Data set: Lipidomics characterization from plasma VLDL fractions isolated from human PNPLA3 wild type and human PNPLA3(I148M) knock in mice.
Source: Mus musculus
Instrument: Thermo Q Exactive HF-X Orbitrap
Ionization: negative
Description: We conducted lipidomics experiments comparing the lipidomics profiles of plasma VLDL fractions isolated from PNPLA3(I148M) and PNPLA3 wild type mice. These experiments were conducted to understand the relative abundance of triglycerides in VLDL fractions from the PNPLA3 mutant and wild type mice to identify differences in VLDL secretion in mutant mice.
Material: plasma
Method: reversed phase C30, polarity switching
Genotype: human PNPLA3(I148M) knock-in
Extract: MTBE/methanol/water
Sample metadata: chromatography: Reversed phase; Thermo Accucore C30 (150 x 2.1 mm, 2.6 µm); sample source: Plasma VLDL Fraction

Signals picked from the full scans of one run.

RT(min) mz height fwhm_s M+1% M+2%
0.06 235.926 2.6e7 4 4 2
0.06 231.932 1.9e7 4 - -
0.06 346.872 4.9e6 4 - -
0.06 348.870 3.9e6 4 - -
0.06 225.897 2.9e6 4 - -
0.06 207.931 2.4e6 4 - -
0.06 352.854 2.1e6 5 - -
0.06 215.868 2.1e6 4 - -
0.06 299.919 1.9e6 5 - -
0.06 233.931 1.9e6 4 - -
0.06 232.932 1.8e6 4 - -
0.06 390.871 1.3e6 5 - -
0.06 303.914 1.2e6 5 11 -
0.06 217.865 1.2e6 4 - -
0.06 205.839 9.2e5 4 - -
0.06 243.110 7.9e5 4 - -
0.06 207.837 7.7e5 5 - -
0.06 350.868 7.3e5 4 - -
0.06 242.944 7.3e5 4 - -
0.06 210.884 7.1e5 4 - -
0.06 257.939 6.9e5 5 - -
0.06 426.968 6.9e5 4 - -
0.06 260.916 5.7e5 5 - -
0.06 362.876 5.6e5 4 - -
0.06 209.927 5.3e5 5 - -
0.06 212.882 5.3e5 4 - -
0.06 315.093 4.7e5 4 - -
0.06 229.094 3.9e5 4 - -
0.06 250.981 3.7e5 5 - -
0.06 311.169 3.6e5 5 - -
0.06 325.185 3.4e5 5 - -
0.06 247.983 3.1e5 4 - -
0.06 215.115 2.7e5 4 - -
0.06 222.962 2.6e5 5 - -
0.06 227.028 2.6e5 5 - -
0.06 249.024 2.3e5 5 - -
0.28 248.898 3.7e5 10 - -
0.36 249.049 3.6e5 7 - -
0.42 248.901 4.7e5 23 - -
0.60 249.049 3.2e5 6 - -
0.60 225.897 3.1e5 5 - -
0.61 249.045 4.6e5 21 - -
0.78 248.905 3.2e5 6 - -
0.86 248.899 4.6e5 20 - -
0.89 356.901 1.3e6 39 - -
0.90 350.868 4.0e5 33 - -
0.90 560.876 3.4e5 29 - -
0.93 358.899 5.8e5 34 - -
0.93 312.911 5.0e5 36 - -
0.93 314.909 2.3e5 32 - -
0.95 346.872 2.6e6 39 - -
0.95 348.870 2.1e6 34 - -
0.98 273.828 1.6e6 4 - -
0.98 275.824 1.5e6 4 - -
0.98 277.822 4.7e5 4 - -
0.99 205.840 2.4e7 4 - -
0.99 207.837 2.2e7 4 - -
0.99 201.802 2.0e7 4 2 8
0.99 209.834 7.4e6 4 - -
0.99 219.892 3.1e6 4 - -
0.99 221.889 2.8e6 4 - -
0.99 200.805 1.9e6 4 - -
0.99 203.844 1.4e6 4 - -
0.99 223.886 9.3e5 4 - -
0.99 206.839 4.6e5 4 - -
0.99 241.758 4.5e5 4 - -
0.99 208.837 4.1e5 5 16 33
0.99 229.920 3.7e5 6 - -
0.99 243.755 2.6e5 4 - -
1.01 257.819 1.6e7 4 - -
1.01 255.822 1.5e7 4 - -
1.01 259.816 6.6e6 4 - -
1.01 297.869 3.3e6 4 - -
1.01 299.866 3.1e6 4 - -
1.01 341.913 1.7e6 4 13 38
1.01 339.916 1.7e6 4 - -
1.01 221.852 1.5e6 4 - -
1.01 223.849 1.5e6 4 - -
1.01 261.813 1.0e6 4 - -
1.01 256.822 1.0e6 4 - -
1.01 301.826 1.0e6 4 - -
1.01 301.863 9.9e5 4 - -
1.01 219.845 9.7e5 4 - -
1.01 258.819 9.7e5 4 - -
1.01 253.827 8.6e5 4 - -
1.01 221.842 8.1e5 4 - -
1.01 211.831 7.9e5 4 - -
1.01 225.846 4.6e5 4 - -
1.01 222.852 4.4e5 4 - -
1.01 220.855 4.3e5 4 - -
1.01 238.932 4.0e5 4 - -
1.01 260.816 3.8e5 3 - -
1.01 303.823 3.6e5 4 - -
1.01 215.905 3.3e5 3 - -
1.01 295.874 2.7e5 4 - -
1.01 316.949 2.3e5 9 - -
1.02 215.868 2.3e6 7 - -
1.02 217.865 1.5e6 7 - -
1.02 265.851 8.0e5 4 - -
1.02 267.848 6.6e5 4 - -
1.02 241.994 5.1e5 8 - -
1.04 225.897 2.5e5 6 - -
1.08 246.906 2.2e5 11 - -
1.14 249.050 3.2e5 6 - -
1.19 242.176 3.1e5 10 - -
1.19 248.897 3.0e5 5 - -
1.19 305.119 2.3e5 10 - -
1.20 249.045 5.1e5 34 - -
1.20 447.135 2.2e5 10 27 -
1.20 211.097 2.2e5 10 - -
1.23 248.904 4.5e5 5 - -
1.29 225.072 8.6e5 8 13 -
1.31 209.095 5.7e5 10 12 -
1.32 536.975 3.9e5 9 - -
1.32 249.043 3.7e5 9 - -
1.37 248.901 4.5e5 11 - -
1.39 293.176 7.5e5 9 22 -
1.39 237.126 6.4e5 9 12 29
1.40 249.049 3.4e5 5 - -
1.45 248.897 2.7e5 12 - -
1.46 409.108 2.5e5 8 28 -
1.51 248.902 4.9e5 14 - -
1.51 249.042 3.0e5 5 - -
1.52 346.872 4.9e6 225 - -
1.52 348.870 3.7e6 226 - -
1.52 249.046 4.6e5 9 - -
1.54 248.906 2.7e5 4 - -
1.60 265.158 3.8e5 12 17 -
1.60 249.049 3.6e5 8 - -
1.73 297.153 6.8e5 11 19 -
1.73 207.836 2.8e5 4 - -
1.73 205.839 2.6e5 4 - -
1.75 248.897 3.5e5 16 - -
1.76 350.867 7.1e5 199 - -
1.95 249.046 4.8e5 21 - -
2.01 311.169 1.2e6 13 20 6
2.09 249.050 3.0e5 9 - -
2.10 212.882 2.6e5 32 - -
2.13 235.926 7.4e6 4 4 -
2.13 231.932 1.7e6 4 - -
2.13 352.854 8.4e5 7 - -
2.13 207.931 6.0e5 5 - -
2.13 233.931 4.7e5 5 - -
2.13 303.914 2.6e5 6 - -
2.15 249.042 3.4e5 14 - -
2.16 248.901 5.3e5 12 - -
2.22 358.899 1.0e6 246 - -
2.24 249.046 4.8e5 9 - -
2.28 314.909 4.4e5 209 - -
2.30 248.904 4.1e5 8 - -
2.38 249.050 2.9e5 3 - -
2.42 325.185 8.0e5 15 24 -
2.45 248.954 2.6e5 10 - -
2.48 231.932 9.1e5 4 - -
2.48 210.884 4.0e5 58 - -
2.65 356.901 2.3e6 259 - -
2.65 249.046 5.4e5 22 - -
2.69 248.905 3.7e5 13 - -
2.81 249.049 3.8e5 13 - -
2.83 248.900 5.6e5 41 - -
2.89 249.044 5.5e5 7 - -
2.99 248.941 2.3e5 13 - -
3.04 249.041 3.1e5 5 - -
3.26 337.906 3.7e5 310 - -
3.30 248.897 3.7e5 10 - -
3.33 248.906 2.5e5 8 - -
3.35 249.041 3.5e5 5 - -
3.36 573.391 3.7e6 10 29 6
3.38 572.385 2.6e5 8 - -
3.38 248.954 2.5e5 12 - -
3.39 312.911 9.0e5 253 - -
3.39 249.045 5.5e5 7 - -
3.47 249.048 5.3e5 45 - -
3.50 485.339 1.2e6 9 23 5
3.63 248.902 5.8e5 50 - -
3.65 560.876 7.4e5 237 - -
3.65 562.875 3.3e5 229 - -
3.65 350.271 2.2e5 7 - -
3.66 248.940 2.2e5 8 - -
3.66 249.004 2.2e5 15 - -
3.83 249.044 5.8e5 7 - -
3.86 248.904 5.5e5 5 - -
3.87 249.048 5.5e5 4 - -
3.92 248.954 2.9e5 11 - -
3.95 249.042 3.8e5 7 - -
4.12 249.049 4.2e5 4 - -
4.12 248.954 2.6e5 6 - -
4.18 231.932 1.1e6 4 - -
4.18 233.931 3.0e5 5 - -
4.18 236.930 2.3e5 4 - -
4.21 249.047 6.1e5 7 - -
4.24 248.941 2.3e5 8 - -
4.48 249.046 6.0e5 29 - -
4.56 248.905 4.7e5 7 - -
4.66 248.898 5.0e5 10 - -
4.81 248.954 3.0e5 20 - -
4.82 249.041 2.9e5 4 - -
4.84 248.902 5.8e5 6 - -
4.87 352.286 1.6e6 10 21 3
4.87 249.006 2.2e5 11 - -
